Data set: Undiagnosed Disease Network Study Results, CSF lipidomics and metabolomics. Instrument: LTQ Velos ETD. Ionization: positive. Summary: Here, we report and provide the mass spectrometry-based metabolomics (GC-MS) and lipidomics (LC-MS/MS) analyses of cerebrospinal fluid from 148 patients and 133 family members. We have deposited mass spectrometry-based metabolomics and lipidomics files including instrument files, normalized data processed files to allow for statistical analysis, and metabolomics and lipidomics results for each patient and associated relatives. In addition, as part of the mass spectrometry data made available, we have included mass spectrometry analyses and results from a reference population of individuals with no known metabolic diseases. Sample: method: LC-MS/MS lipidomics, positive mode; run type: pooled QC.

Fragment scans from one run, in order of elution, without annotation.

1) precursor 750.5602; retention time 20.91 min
over 50%:
184.0743
15 to 50%:
185.0779
up to 15%:
186.0788

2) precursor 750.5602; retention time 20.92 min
over 50%:
184.0035
15 to 50%:
663.4429 185.0852
up to 15%:
732.4551 626.6166 625.6355 496.4261 364.3124

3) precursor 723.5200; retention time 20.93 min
over 50%:
664.5530 663.5249
15 to 50%:
706.6691 705.5107 599.6652
up to 15%:
638.0352 625.5638 608.4723

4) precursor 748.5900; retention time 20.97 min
over 50%:
184.0632

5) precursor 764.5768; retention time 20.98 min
over 50%:
102.1280
up to 15%:
185.0780 184.0741

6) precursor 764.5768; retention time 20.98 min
over 50%:
663.4775 404.2965 378.2664 184.0166
15 to 50%:
747.6194 746.5316 583.6523 522.4036 387.3309
up to 15%:
745.6353 715.6278 706.6632 704.6387 704.0247 601.5959 479.2335 186.0272 185.0362

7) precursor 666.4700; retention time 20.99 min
over 50%:
554.3400 553.3372 498.2774 497.2744
15 to 50%:
610.4030 496.2715
up to 15%:
609.3992 552.3332 442.2123 441.2119 440.2061

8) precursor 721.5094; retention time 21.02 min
over 50%:
184.1443
15 to 50%:
663.7028
up to 15%:
703.6743 675.6447 610.2637 601.6180 591.4590 583.2504 545.5883 482.5375 437.2910 429.9823 425.2111 367.3636 365.2929 273.2308 259.1916 185.0986

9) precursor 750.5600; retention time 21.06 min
over 50%:
184.0742
15 to 50%:
185.0776
up to 15%:
186.0783

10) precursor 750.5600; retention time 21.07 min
over 50%:
184.0367
15 to 50%:
626.6491 625.5919
up to 15%:
742.1936 741.4073 733.6064 732.7618 721.2657 707.5550 692.7491 691.6405 690.3637 687.5482 663.6285 609.5338 608.6870 364.3081 185.0883

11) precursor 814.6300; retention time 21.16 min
over 50%:
184.0761
15 to 50%:
185.0423
up to 15%:
755.5339 186.0338

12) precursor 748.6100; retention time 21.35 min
over 50%:
184.0544
15 to 50%:
184.9691
up to 15%:
748.6078

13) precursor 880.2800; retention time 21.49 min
over 50%:
237.0804
15 to 50%:
239.0769 238.0811
up to 15%:
311.0992 223.0644 163.0612

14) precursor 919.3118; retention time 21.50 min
over 50%:
834.7709 768.7487
15 to 50%:
900.6445 860.8787 859.7703 858.5262 833.8649 818.7166 769.7225 492.5995 312.3533 311.3793 309.3340 308.3382
up to 15%:
822.5528 812.6311 694.6163 307.3331

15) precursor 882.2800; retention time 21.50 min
over 50%:
239.0770 237.0805
15 to 50%:
238.0811
up to 15%:
313.0979 311.0999 241.0746 240.0776 223.0652 163.0609

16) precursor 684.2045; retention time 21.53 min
over 50%:
359.0305 355.0718 341.0195
15 to 50%:
429.0909 400.9867 285.0112 281.0526 225.0441 221.0855 149.0457
up to 15%:
475.0060 418.9973 299.0632 267.0005 239.0962 223.0649 207.0336 147.0664

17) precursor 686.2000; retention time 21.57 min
over 50%:
361.0277 359.0303 357.0694 355.0714 343.0169 342.0197 341.0193 221.0853 149.0457
15 to 50%:
431.0886 402.9844 360.0308 356.0723 285.0109 281.0527 239.0965 225.0442 223.0814

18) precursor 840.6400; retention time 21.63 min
over 50%:
184.0286
15 to 50%:
840.6459 185.0173
up to 15%:
186.0203

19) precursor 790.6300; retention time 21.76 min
over 50%:
184.0214
15 to 50%:
185.0349
up to 15%:
747.5129 186.0122

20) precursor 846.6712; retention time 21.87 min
over 50%:
309.2800 283.2641
15 to 50%:
311.2955 184.0740
up to 15%:
506.3625 504.3428 281.2488

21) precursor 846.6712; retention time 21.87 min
over 50%:
788.7112
15 to 50%:
309.2607 283.3006
up to 15%:
829.6727 828.8967 817.4135 810.7533 787.8701 661.8185 506.4589 504.4373 311.2952 281.1860

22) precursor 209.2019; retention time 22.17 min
over 50%:
191.0382 182.2293 149.0035
15 to 50%:
192.2272 167.0757 139.0998
up to 15%:
181.1456 168.0301 166.1548 163.0572 153.1833 151.1527 146.9971 109.0723

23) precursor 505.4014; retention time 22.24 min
over 50%:
505.3987
15 to 50%:
496.9154 488.4058 487.5270
up to 15%:
470.2406 469.0930 461.4978 447.3978 446.2639 445.2401 443.2162 431.0728 417.1932 407.2694 337.2115 283.1125 281.0581 209.0905

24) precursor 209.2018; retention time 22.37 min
over 50%:
191.1412 182.2194 152.1342
15 to 50%:
192.2134 167.1415 149.0536 139.1176 124.0590 100.1246
up to 15%:
206.2637 181.1878 166.1539 147.1378 138.1729 135.0864 127.0231

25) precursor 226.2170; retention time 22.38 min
over 50%:
167.1160 166.0891 141.0931 100.0928 86.1049
15 to 50%:
208.1986 168.1525 150.1549 123.1611
up to 15%:
209.2586 191.2399 184.2203 180.2024 169.0922 165.1934 136.1472 127.1275 126.1597

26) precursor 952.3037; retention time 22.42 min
over 50%:
903.3004
15 to 50%:
237.1513
up to 15%:
904.0434 902.3088 681.2008 607.1784

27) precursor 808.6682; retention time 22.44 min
over 50%:
184.0742
15 to 50%:
625.5769 186.0785 185.0777
up to 15%:
790.4692 749.5695 624.5646 264.2688 146.9828 125.0016

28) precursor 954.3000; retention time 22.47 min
over 50%:
237.0804
15 to 50%:
239.0770 238.0809
up to 15%:
311.0989 223.0647 163.0616

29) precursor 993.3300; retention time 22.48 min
over 50%:
975.8771 974.7908 935.5063
15 to 50%:
977.0475 941.8347 933.8157 932.9216 910.7872 908.6565 907.6378 843.6226 827.7632 813.0047 795.5665 738.7026 733.4009 548.5052 546.4100

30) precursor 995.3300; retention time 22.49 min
over 50%:
742.6921 741.5563
15 to 50%:
977.8871 976.7124 968.2748 936.9406 934.8237 892.7707 845.4459 829.8900 374.3583 254.2864
up to 15%:
975.3083 935.7855 913.0812 907.4413 823.2829 785.1833

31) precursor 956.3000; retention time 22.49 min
over 50%:
237.0806
15 to 50%:
239.0772 238.0812
up to 15%:
313.0978 311.1005 240.0779 223.0651 207.0692 163.0617

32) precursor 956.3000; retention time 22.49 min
over 50%:
907.3380
15 to 50%:
906.5339
up to 15%:
905.3694 239.0776 237.0579

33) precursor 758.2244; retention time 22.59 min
over 50%:
415.0391 359.0305 341.0195 299.0632 281.0527 149.0457
15 to 50%:
429.0908 355.0718 344.9783 309.2804 283.2647 225.0442 221.0855 147.0665
up to 15%:
326.9673 285.0112 239.0963 207.0335

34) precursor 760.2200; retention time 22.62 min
over 50%:
341.0192 299.0631 281.0525 221.0854 184.0741 149.0456
15 to 50%:
417.0360 416.0392 415.0389 361.0275 359.0304 355.0716 343.0174 342.0200 300.0634 283.0496 282.0530 225.0441

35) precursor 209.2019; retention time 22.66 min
over 50%:
209.2058
15 to 50%:
191.0877 182.2249 152.0820
up to 15%:
181.1431 167.0991 166.1875 163.1418 153.1293 151.1569 149.0683 139.1550 138.1522 124.1263 100.1134

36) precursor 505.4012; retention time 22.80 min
over 50%:
407.2638
15 to 50%:
497.5210 496.8573 487.3814 408.3107
up to 15%:
488.2392 462.7539 461.9150 459.3972 447.2163 445.2611 431.3180 385.2925

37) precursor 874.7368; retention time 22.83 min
over 50%:
311.3152 309.3212

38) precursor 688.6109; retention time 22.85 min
over 50%:
283.2418
15 to 50%:
671.5677
up to 15%:
670.8993

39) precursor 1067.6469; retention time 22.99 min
over 50%:
955.5220 899.4594 843.3974
15 to 50%:
1011.5848
up to 15%:
787.3332

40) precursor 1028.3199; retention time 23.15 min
over 50%:
979.3461 978.6443
15 to 50%:
977.7975
up to 15%:
757.2818 238.0927 237.0922

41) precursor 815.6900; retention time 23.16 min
over 50%:
184.0458
15 to 50%:
797.7473 185.0496
up to 15%:
796.6303 186.0659

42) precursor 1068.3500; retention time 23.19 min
over 50%:
1012.6944 787.5809
15 to 50%:
1011.9807 784.4882 759.5436
up to 15%:
1050.9602 983.4829 982.3754 956.6578 821.8218 812.7537 740.6840 716.6085 503.3406 418.2410 367.1957

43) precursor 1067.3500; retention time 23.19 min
over 50%:
1011.5984
up to 15%:
955.6875

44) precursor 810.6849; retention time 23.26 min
over 50%:
627.5908
15 to 50%:
751.5859 264.2707 263.2575 262.2540 184.0742 146.9823
up to 15%:
810.6742 750.5666 632.6223 630.6127 626.5848 600.9039 434.6588 280.2676 251.2570 250.2526 133.0874

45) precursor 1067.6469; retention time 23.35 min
over 50%:
955.5225
15 to 50%:
899.4604
up to 15%:
1011.5862 843.3975

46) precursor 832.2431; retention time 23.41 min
over 50%:
355.0714
15 to 50%:
415.0387 359.0301 341.0192 299.0630 285.0111 281.0524 221.0853 149.0456
up to 15%:
429.0907 400.9860 344.9781 326.9677 267.0001 239.0959 225.0441 184.0744 147.0663

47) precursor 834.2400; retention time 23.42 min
over 50%:
357.0692 356.0718 355.0712 281.0525 221.0853 149.0456
15 to 50%:
417.0353 415.0362 341.0201 300.0629 299.0630 285.0102 283.0493 282.0525 239.0960 225.0438 184.0740
up to 15%:
343.0174

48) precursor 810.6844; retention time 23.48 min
over 50%:
184.0741
15 to 50%:
627.5932 262.2543
up to 15%:
756.8622 706.4313 502.7165 465.4553 409.8803 146.9830 133.0850 109.9120 92.0718

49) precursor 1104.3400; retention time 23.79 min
over 50%:
1055.3204
up to 15%:
1054.1917

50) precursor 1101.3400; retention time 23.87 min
over 50%:
1052.3148
15 to 50%:
1051.3896
up to 15%:
1082.8291 756.4733 237.0214

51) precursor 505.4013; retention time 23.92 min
over 50%:
505.4084
15 to 50%:
497.0298 487.3645
up to 15%:
488.4247 461.1358 447.0511 445.2245 431.2738 429.3552 418.1182 417.0352 407.4126 374.1533 361.1236 301.0606 283.0727 281.1732 253.0884

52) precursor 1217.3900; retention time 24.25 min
over 50%:
1200.0696 1199.1931 1158.2034 1132.0566 1100.0754 869.4169 791.0255 632.4398
15 to 50%:
1187.6595 1185.8816 1178.8273 1159.6344 1115.8799 1089.1156 854.8870 832.6246 790.2470 640.4549

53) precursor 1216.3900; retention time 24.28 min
over 50%:
1131.2059 1105.1539 818.6854
15 to 50%:
1198.7581 1197.7283 1186.7972 1163.6725 1158.0371 1156.1311 1115.2081 1068.5806 1067.1348 1060.2200 976.9301 888.7362 885.8741 777.9866 665.6787

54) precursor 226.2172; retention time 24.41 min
over 50%:
166.1290 100.1087
15 to 50%:
208.1878 168.1976 141.1440
up to 15%:
209.1784 184.1834 165.1624 142.1597 126.1554

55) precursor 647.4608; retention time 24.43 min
over 50%:
647.4622
up to 15%:
592.4036 591.4002 442.2977 441.2944 403.2421 385.2316 348.1828 347.1793 291.1162 189.1649 147.1179

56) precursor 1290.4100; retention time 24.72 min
over 50%:
1232.1410 1210.3829 1206.2352 1205.0190 1162.3453 1141.0156 1140.4033 1121.2729 1041.0847 905.7971 624.6077 543.7293
15 to 50%:
1243.0731 1234.1127 1202.2811 1135.0225 1003.0349 602.3323

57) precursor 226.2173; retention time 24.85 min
over 50%:
226.2142
15 to 50%:
166.1010 100.1254
up to 15%:
209.2015 208.0889 185.1379 180.1588 169.2090 165.1450 144.1658 141.1030 127.1447 123.1216

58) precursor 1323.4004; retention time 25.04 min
over 50%:
237.0803
15 to 50%:
238.0805
up to 15%:
311.1007 281.0508 239.0771 223.0645 221.0856 207.0692 149.0453

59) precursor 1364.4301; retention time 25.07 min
over 50%:
1347.1680 1346.1112 1321.8756 1313.9900 1303.7856
15 to 50%:
1328.3568 1302.1071 1281.9457 1216.7512 1162.2045 1140.1824 1128.0465 1116.2457 973.8990 968.3358 767.5098
up to 15%:
1290.8678 1204.7687

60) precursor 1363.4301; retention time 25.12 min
over 50%:
1346.0546 1345.3356 1327.0774 1303.0240 1281.8143 1033.8984 953.7640 793.5723
15 to 50%:
1306.5320 1303.7887 1278.6458 1262.0367 1256.2329 1213.0702 1090.1357 1043.8776 931.9570 929.6753

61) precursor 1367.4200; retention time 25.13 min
over 50%:
1350.0748 1330.1473 1328.2234 1308.0771 1282.0277 1269.2312
15 to 50%:
1335.7067 1310.1385 1309.0325 1293.2133 1279.9648 1235.1996 1218.9749 1195.7737 1163.2042 1116.0007 1019.6677 968.8827

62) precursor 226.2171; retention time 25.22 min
over 50%:
226.2144
15 to 50%:
167.1971 166.0969 100.1132 86.1176
up to 15%:
209.1803 208.1885 184.0618 169.1586 168.1539 154.1457 150.1154 141.1029 136.1363 123.1544 122.1523

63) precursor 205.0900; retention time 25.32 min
over 50%:
149.0543
15 to 50%:
177.1535 163.9706
up to 15%:
162.9906 161.1770 159.1085 147.0800 135.0867 121.0714

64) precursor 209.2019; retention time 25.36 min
over 50%:
209.2000
15 to 50%:
191.0420 152.1419 149.0831
up to 15%:
181.0872 177.0756 167.9838 167.0771 163.1923 153.0639 139.1693 138.0842 135.0680 125.1070 124.1062 123.1359

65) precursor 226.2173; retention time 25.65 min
over 50%:
167.1606 166.1763 100.1350 86.1216
15 to 50%:
209.2231 208.1241 141.1504 123.1415
up to 15%:
184.1729 180.2082 169.2023 155.1154 154.2004 140.1540 127.1600

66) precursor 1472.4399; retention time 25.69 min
over 50%:
1423.3475 1422.5804
up to 15%:
1421.6342 1201.3892 1200.4152 1127.3080

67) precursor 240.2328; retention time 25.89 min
over 50%:
240.2290
15 to 50%:
181.1808 100.1286
up to 15%:
223.2540 222.1564 198.1841 194.1500 180.1373 169.1838 168.1366 164.1953 141.0792 123.1630

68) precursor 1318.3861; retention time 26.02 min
over 50%:
1302.9712 1301.1232
15 to 50%:
1301.9586 1276.1764 1261.8175 1261.0176 1258.9630 1227.1124 1226.3010 1180.9617 1176.1255 1168.9608 1159.6658 1131.0496 1065.8412 1043.7760 986.2526
up to 15%:
1101.1630

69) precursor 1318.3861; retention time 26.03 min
over 50%:
1301.1561 1300.2025
15 to 50%:
1293.0544 1286.1324 1284.1926 1282.0986 1280.0634 1277.9845 1275.5684 1258.5831 1245.0679 1235.8889 1214.7856 1159.5579 1100.8689 909.6988 886.1063 688.9071

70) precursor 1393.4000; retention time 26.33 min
over 50%:
1374.9741
15 to 50%:
1376.0204 1361.6400 1360.2418 1314.0803 1308.9229 1308.0756 1305.0977 1264.5671 1164.3755 1075.8611 1003.8085
up to 15%:
1355.8151 1335.2314 1245.7788 1195.8895 1163.3374 1047.4596

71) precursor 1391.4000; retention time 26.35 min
over 50%:
1374.2922 1356.2742 1326.0643 1316.4366
15 to 50%:
1375.2303 1373.2585 1372.3196 1355.4603 1344.3248 1328.7229 1304.6642 1295.9908 1070.7595 1058.0699 1056.0026 1042.9833 1001.3269 997.9540

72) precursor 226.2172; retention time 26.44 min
over 50%:
167.1622 166.0619 141.1448
15 to 50%:
208.2413 168.2022 150.1949
up to 15%:
209.2364 184.1834 180.0847 155.1831 122.1144

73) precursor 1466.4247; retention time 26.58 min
over 50%:
1320.0763 1319.1107
15 to 50%:
1451.4764 1449.0791 1448.3092 1431.4130 1407.6320 1393.2717 1367.6501 1349.8606 1334.2056 1292.3087 1222.1554 1162.1211 1076.8893 978.9460 964.7542 736.2130

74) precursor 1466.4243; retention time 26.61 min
over 50%:
1318.9397
15 to 50%:
1448.3539 1397.7440 1317.7598 1290.8549 1206.9889
up to 15%:
1449.0078 1415.8971 1406.4110 1319.5894 1205.9517 1159.8976 1090.9561 1089.8989 1076.6582 977.5809 964.8481 963.5056
